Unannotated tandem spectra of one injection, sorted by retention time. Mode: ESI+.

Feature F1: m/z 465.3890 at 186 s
strong (>30%): 465.3843
weak (<5%): 195.0353 195.0481 383.1739 404.9558

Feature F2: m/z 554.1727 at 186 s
strong (>30%): 223.0647 355.0678 371.0985
medium (5-30%): 207.0337 266.9984 281.0512 297.0786 445.1209 519.1307 554.1675

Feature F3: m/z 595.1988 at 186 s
strong (>30%): 560.4683 577.4860 578.4886 595.2025
medium (5-30%): 279.2326 391.3600 542.4758 559.4750 560.5018 578.4662

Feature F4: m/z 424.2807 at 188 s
strong (>30%): 149.0235 237.1482 239.1491 407.3325 422.2678
medium (5-30%): 239.1724 266.1449 266.1610 280.1652 323.2153

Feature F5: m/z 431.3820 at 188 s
strong (>30%): 195.0351 237.0817 431.3797
medium (5-30%): 116.9683 134.9790 244.1904
weak (<5%): 228.1952 228.2112 403.3563 413.1169

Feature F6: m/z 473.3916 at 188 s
strong (>30%): 88.0764 195.0357 279.0905 473.3933
medium (5-30%): 116.9692 237.0741
weak (<5%): 201.0420 244.1890 432.2061 450.1933

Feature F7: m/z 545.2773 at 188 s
strong (>30%): 229.0015 435.1647 545.2722
medium (5-30%): 165.0328 183.0405 379.1113
weak (<5%): 98.9830 144.9477 321.2354 361.1023

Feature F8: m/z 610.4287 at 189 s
strong (>30%): 151.0746 417.3700 610.4265
medium (5-30%): 355.0623 547.4766 557.3733 557.4412 575.4603 575.4873 593.4686

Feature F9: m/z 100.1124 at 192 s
strong (>30%): 55.0577 83.0874 100.1139
weak (<5%): 53.0402

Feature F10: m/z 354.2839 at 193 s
strong (>30%): 103.0755 354.2826
medium (5-30%): 59.0515 87.0490 148.8926 175.1332 233.9825 273.2672 294.0023 319.2519

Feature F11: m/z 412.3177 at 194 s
strong (>30%): 217.0173 218.0205 275.2569
medium (5-30%): 100.1138 232.9825 250.9991 293.0008 352.0409 352.3049 395.2921

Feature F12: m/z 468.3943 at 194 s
strong (>30%): 283.1734 405.3706 415.3488 433.3695 468.3906
medium (5-30%): 289.2523 307.2459 397.3600 451.3462 451.3773

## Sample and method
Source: Homo sapiens
Method: positive mode QTOF
Material: fasted plasma
Clinical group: healthy control
Data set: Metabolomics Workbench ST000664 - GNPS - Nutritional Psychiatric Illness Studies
